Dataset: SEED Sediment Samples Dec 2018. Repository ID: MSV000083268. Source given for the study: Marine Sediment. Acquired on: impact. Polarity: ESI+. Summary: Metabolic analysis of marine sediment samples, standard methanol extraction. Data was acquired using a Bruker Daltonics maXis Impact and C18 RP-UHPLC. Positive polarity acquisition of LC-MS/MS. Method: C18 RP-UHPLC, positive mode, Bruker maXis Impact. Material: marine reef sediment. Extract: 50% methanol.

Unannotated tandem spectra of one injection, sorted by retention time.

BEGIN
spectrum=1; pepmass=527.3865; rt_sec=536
ProductMz;rel_int
128.950;0.07
158.962;0.08
184.888;0.21
200.951;0.12
252.868;0.08
524.350;0.07
525.284;0.20
525.352;0.06
527.387;1.00
END

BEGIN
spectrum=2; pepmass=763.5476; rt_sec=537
ProductMz;rel_int
158.961;0.01
216.921;0.01
226.948;0.03
352.898;0.01
730.473;0.02
730.975;0.03
739.454;0.01
739.792;0.02
740.120;0.01
763.547;1.00
END

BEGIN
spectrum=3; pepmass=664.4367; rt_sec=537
ProductMz;rel_int
128.954;0.04
158.963;0.05
200.950;0.26
226.950;0.04
311.290;0.06
598.383;0.04
641.740;0.04
661.414;0.09
662.415;0.04
664.435;1.00
END

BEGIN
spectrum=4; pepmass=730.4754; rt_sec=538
ProductMz;rel_int
216.919;0.06
307.259;0.06
320.863;0.12
456.837;0.05
698.430;0.04
710.096;0.15
710.438;0.10
710.771;0.09
728.491;0.13
730.473;1.00
END

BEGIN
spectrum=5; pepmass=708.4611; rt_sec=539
ProductMz;rel_int
64.978;0.03
158.964;0.06
200.948;0.11
226.950;0.06
300.808;0.03
310.832;0.03
336.920;0.07
705.946;0.06
706.444;0.06
708.458;1.00
END

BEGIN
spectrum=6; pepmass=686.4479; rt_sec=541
ProductMz;rel_int
226.949;0.13
336.924;0.04
653.909;0.04
654.411;0.04
666.408;0.08
666.742;0.05
683.431;0.04
683.944;0.06
684.393;0.04
686.449;1.00
END

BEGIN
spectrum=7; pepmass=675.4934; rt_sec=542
ProductMz;rel_int
158.961;0.04
200.949;0.27
216.919;0.03
226.948;0.03
307.262;0.02
336.922;0.07
404.911;0.02
672.428;0.02
673.429;0.05
675.493;1.00
END

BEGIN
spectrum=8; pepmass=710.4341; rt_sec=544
ProductMz;rel_int
158.959;0.03
200.949;0.09
226.948;0.04
610.688;0.04
611.018;0.05
611.354;0.04
707.445;0.08
707.955;0.06
708.454;0.15
710.434;1.00
END

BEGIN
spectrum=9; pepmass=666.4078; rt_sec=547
ProductMz;rel_int
200.949;0.21
226.947;0.08
311.287;0.09
566.655;0.07
632.898;0.06
662.912;0.08
663.417;0.29
663.921;0.26
664.428;0.52
666.405;1.00
END

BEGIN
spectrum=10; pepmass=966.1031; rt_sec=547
ProductMz;rel_int
200.949;0.02
226.946;0.04
307.257;0.02
816.482;0.03
816.975;0.03
817.489;0.02
899.568;0.06
900.062;0.05
900.567;0.02
966.102;1.00
END

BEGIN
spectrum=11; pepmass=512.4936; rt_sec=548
ProductMz;rel_int
184.886;0.05
228.227;0.11
252.869;0.06
256.259;1.00
257.262;0.22
274.266;0.05
283.258;0.89
284.258;0.11
311.288;0.10
512.494;0.89
END

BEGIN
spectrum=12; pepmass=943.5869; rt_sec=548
ProductMz;rel_int
200.947;0.02
226.946;0.05
307.258;0.02
794.460;0.04
794.965;0.03
795.471;0.02
877.566;0.03
878.053;0.03
878.548;0.02
943.587;1.00
END

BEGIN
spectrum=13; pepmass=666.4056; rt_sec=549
ProductMz;rel_int
158.960;0.10
200.947;0.34
226.948;0.12
497.332;0.13
541.358;0.11
641.399;0.10
662.912;0.08
663.417;0.23
664.430;0.50
666.406;1.00
END

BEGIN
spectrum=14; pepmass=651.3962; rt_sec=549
ProductMz;rel_int
174.947;0.11
184.884;0.15
252.870;0.10
310.824;0.10
453.308;0.11
497.341;0.14
541.356;0.09
619.390;0.15
620.400;0.10
651.395;1.00
END

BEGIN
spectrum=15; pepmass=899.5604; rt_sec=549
ProductMz;rel_int
158.960;0.02
199.168;0.02
216.918;0.01
226.946;0.04
307.258;0.03
352.893;0.02
750.433;0.03
750.944;0.04
751.448;0.02
899.562;1.00
END

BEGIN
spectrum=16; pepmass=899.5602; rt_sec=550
ProductMz;rel_int
158.959;0.02
200.950;0.02
226.946;0.05
352.901;0.02
488.878;0.02
750.441;0.06
750.942;0.06
833.518;0.03
862.555;0.02
899.562;1.00
END

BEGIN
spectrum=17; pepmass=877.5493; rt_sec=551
ProductMz;rel_int
200.947;0.03
216.918;0.01
226.946;0.04
336.919;0.03
728.425;0.04
728.928;0.07
729.430;0.03
812.007;0.02
875.560;0.02
877.548;1.00
END

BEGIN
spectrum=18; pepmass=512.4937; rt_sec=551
ProductMz;rel_int
90.976;0.07
128.951;0.06
184.882;0.08
228.227;0.18
256.259;0.81
257.262;0.16
283.257;0.90
284.260;0.21
311.286;0.15
512.491;1.00
END

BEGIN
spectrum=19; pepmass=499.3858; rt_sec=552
ProductMz;rel_int
90.976;0.03
158.960;0.15
184.885;0.09
185.877;0.01
226.947;0.09
252.873;0.03
320.857;0.02
497.372;0.01
499.385;1.00
END

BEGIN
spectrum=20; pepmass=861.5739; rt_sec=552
ProductMz;rel_int
90.975;0.01
158.959;0.02
200.947;0.02
216.917;0.01
226.945;0.04
456.833;0.01
833.523;0.04
857.540;0.01
858.534;0.01
861.571;1.00
END

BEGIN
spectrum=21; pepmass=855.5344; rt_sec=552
ProductMz;rel_int
158.959;0.06
226.945;0.07
310.919;0.06
378.905;0.09
446.892;0.06
706.411;0.08
706.912;0.06
818.518;0.05
819.016;0.08
855.535;1.00
END

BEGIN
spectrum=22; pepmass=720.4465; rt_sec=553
ProductMz;rel_int
174.947;0.03
200.946;0.03
227.194;0.02
242.936;0.02
252.868;0.01
310.919;0.02
320.854;0.02
378.903;0.02
718.766;0.18
720.445;1.00
END

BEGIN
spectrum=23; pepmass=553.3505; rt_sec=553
ProductMz;rel_int
90.974;0.06
158.959;0.07
184.882;0.06
216.917;0.13
226.945;0.11
550.616;0.58
551.618;0.26
553.351;1.00
END

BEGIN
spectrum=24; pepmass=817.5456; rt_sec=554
ProductMz;rel_int
226.947;0.01
789.491;0.01
817.545;1.00
END

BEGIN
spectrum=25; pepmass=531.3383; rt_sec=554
ProductMz;rel_int
90.975;0.05
158.961;0.07
190.919;0.02
200.946;0.09
226.946;0.05
256.259;0.03
283.259;0.02
528.374;0.02
531.337;1.00
END

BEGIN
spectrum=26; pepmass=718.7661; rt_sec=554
ProductMz;rel_int
158.962;0.16
174.948;0.20
200.946;0.30
252.871;0.15
310.920;0.35
320.852;0.25
378.903;0.19
686.435;0.23
686.952;0.23
718.768;1.00
END

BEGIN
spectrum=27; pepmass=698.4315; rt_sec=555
ProductMz;rel_int
90.974;0.01
158.960;0.02
200.946;0.02
226.944;0.05
227.194;0.03
294.855;0.01
598.338;0.01
664.926;0.01
695.422;0.01
698.431;1.00
END

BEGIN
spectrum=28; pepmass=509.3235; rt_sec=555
ProductMz;rel_int
90.976;0.07
184.884;0.10
228.215;0.06
256.255;0.44
283.252;0.36
284.257;0.05
509.321;1.00
END

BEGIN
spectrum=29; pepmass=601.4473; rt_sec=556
ProductMz;rel_int
158.961;0.15
200.946;0.90
226.945;0.10
598.029;0.10
598.387;1.00
598.710;0.09
598.891;0.67
599.395;0.34
599.892;0.09
601.449;0.75
END

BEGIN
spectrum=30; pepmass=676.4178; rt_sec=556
ProductMz;rel_int
200.946;0.06
226.944;0.01
227.194;0.02
228.197;0.01
336.918;0.02
404.904;0.01
656.061;0.01
656.393;0.01
674.738;0.06
676.418;1.00
END

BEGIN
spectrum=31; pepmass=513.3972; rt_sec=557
ProductMz;rel_int
184.881;0.02
228.228;0.02
256.255;0.13
257.260;0.02
274.265;0.03
283.255;0.07
284.262;0.02
510.326;0.02
510.843;0.02
513.398;1.00
END

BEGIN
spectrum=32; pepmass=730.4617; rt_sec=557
ProductMz;rel_int
158.960;0.43
226.943;0.52
252.868;0.56
320.854;0.47
456.822;0.29
704.085;0.29
704.419;1.00
704.756;0.78
705.086;0.51
728.456;0.43
END

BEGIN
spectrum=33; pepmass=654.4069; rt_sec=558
ProductMz;rel_int
200.946;0.01
227.193;0.03
654.407;1.00
END

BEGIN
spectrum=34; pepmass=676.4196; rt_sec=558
ProductMz;rel_int
200.947;0.52
216.915;0.04
226.947;0.07
336.918;0.24
404.899;0.04
642.416;0.04
656.063;0.04
656.399;0.06
674.742;0.27
676.420;1.00
END

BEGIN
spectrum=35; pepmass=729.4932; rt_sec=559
ProductMz;rel_int
226.946;0.01
252.868;0.01
320.855;0.01
704.098;0.01
704.426;0.01
704.755;0.01
729.494;1.00
END

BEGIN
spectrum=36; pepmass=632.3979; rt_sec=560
ProductMz;rel_int
158.959;0.01
226.946;0.01
227.196;0.02
612.046;0.01
632.397;1.00
END

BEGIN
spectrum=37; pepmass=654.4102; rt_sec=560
ProductMz;rel_int
200.947;0.04
216.918;0.04
226.945;0.05
227.197;0.04
612.379;0.05
612.709;0.06
631.050;0.04
631.394;0.05
651.407;0.07
654.409;1.00
END

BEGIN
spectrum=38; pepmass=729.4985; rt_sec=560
ProductMz;rel_int
200.947;0.10
226.944;0.10
252.872;0.09
320.860;0.19
388.843;0.10
632.395;0.16
698.432;0.25
698.939;0.12
704.098;0.16
729.498;1.00
END

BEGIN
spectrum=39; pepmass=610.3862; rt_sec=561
ProductMz;rel_int
200.948;0.02
227.196;0.02
610.386;1.00
END

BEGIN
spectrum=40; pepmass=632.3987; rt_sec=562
ProductMz;rel_int
90.976;0.01
158.961;0.03
200.948;0.01
226.947;0.05
227.196;0.02
294.859;0.02
362.844;0.02
629.392;0.01
630.717;0.01
632.398;1.00
END

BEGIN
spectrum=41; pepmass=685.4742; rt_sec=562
ProductMz;rel_int
90.975;0.01
158.960;0.01
216.918;0.03
218.917;0.01
226.946;0.02
660.068;0.02
660.404;0.02
660.739;0.01
683.418;0.01
685.474;1.00
END

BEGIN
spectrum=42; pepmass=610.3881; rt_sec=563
ProductMz;rel_int
200.948;0.05
227.196;0.02
610.388;1.00
END

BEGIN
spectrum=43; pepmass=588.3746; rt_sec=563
ProductMz;rel_int
227.196;0.02
588.375;1.00
END

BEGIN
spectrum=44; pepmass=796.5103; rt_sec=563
ProductMz;rel_int
158.960;0.02
226.947;0.05
320.859;0.02
588.372;0.02
588.876;0.02
647.390;0.15
647.890;0.08
648.389;0.05
648.889;0.03
796.509;1.00
END

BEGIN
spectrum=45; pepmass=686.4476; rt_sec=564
ProductMz;rel_int
158.962;0.08
200.946;0.09
216.921;0.10
226.945;0.16
588.376;0.49
588.874;0.29
654.416;0.16
654.914;0.11
684.432;0.13
686.446;1.00
END

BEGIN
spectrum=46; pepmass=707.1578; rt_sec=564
ProductMz;rel_int
200.948;0.39
216.923;0.07
226.948;0.24
242.935;0.09
307.260;0.08
336.925;0.07
368.882;0.08
588.368;0.11
588.876;0.11
707.156;1.00
END

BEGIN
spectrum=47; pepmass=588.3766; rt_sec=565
ProductMz;rel_int
227.197;0.02
588.376;1.00
END

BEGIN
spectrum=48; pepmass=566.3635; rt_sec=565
ProductMz;rel_int
226.948;0.01
227.197;0.01
566.363;1.00
END

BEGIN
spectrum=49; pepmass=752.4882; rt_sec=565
ProductMz;rel_int
158.962;0.01
200.950;0.01
216.922;0.01
226.947;0.03
307.262;0.01
603.362;0.17
603.867;0.12
604.367;0.05
604.865;0.02
752.487;1.00
END

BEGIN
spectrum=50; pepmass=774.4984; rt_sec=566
ProductMz;rel_int
158.960;0.03
200.949;0.05
226.948;0.11
336.918;0.03
362.922;0.02
453.313;0.02
497.337;0.02
566.864;0.02
625.379;0.04
774.499;1.00
END

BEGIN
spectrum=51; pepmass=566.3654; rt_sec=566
ProductMz;rel_int
226.949;0.01
227.199;0.01
566.365;1.00
END

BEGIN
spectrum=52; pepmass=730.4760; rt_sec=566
ProductMz;rel_int
226.946;0.02
252.876;0.01
307.261;0.01
320.861;0.02
566.366;0.01
581.353;0.17
581.854;0.09
582.353;0.05
582.854;0.02
730.475;1.00
END

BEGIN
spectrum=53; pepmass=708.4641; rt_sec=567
ProductMz;rel_int
200.950;0.02
307.260;0.01
559.339;0.21
559.842;0.13
560.340;0.04
560.846;0.01
708.463;1.00
END

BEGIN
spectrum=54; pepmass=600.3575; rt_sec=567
ProductMz;rel_int
158.964;0.06
200.950;0.22
226.949;0.06
566.365;0.42
566.868;0.28
567.373;0.06
597.427;1.00
598.430;0.44
END

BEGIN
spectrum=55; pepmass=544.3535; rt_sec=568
ProductMz;rel_int
544.353;1.00
END

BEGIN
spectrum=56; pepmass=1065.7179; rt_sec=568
ProductMz;rel_int
227.197;0.01
1065.718;1.00
END

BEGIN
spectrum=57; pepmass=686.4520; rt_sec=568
ProductMz;rel_int
226.948;0.01
537.327;0.20
537.830;0.10
538.331;0.05
538.830;0.01
686.451;1.00
END

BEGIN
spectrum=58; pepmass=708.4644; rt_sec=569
ProductMz;rel_int
200.951;0.06
226.950;0.02
307.259;0.01
453.317;0.02
497.340;0.03
544.356;0.03
544.852;0.02
559.340;0.09
559.847;0.03
708.464;1.00
END

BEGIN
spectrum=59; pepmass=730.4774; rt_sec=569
ProductMz;rel_int
200.950;0.02
226.949;0.03
320.859;0.03
409.287;0.04
453.315;0.05
497.346;0.04
537.335;0.02
664.441;0.04
664.938;0.03
730.477;1.00
END

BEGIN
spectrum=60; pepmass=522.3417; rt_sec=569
ProductMz;rel_int
184.887;0.01
227.198;0.01
252.875;0.01
522.341;1.00
END
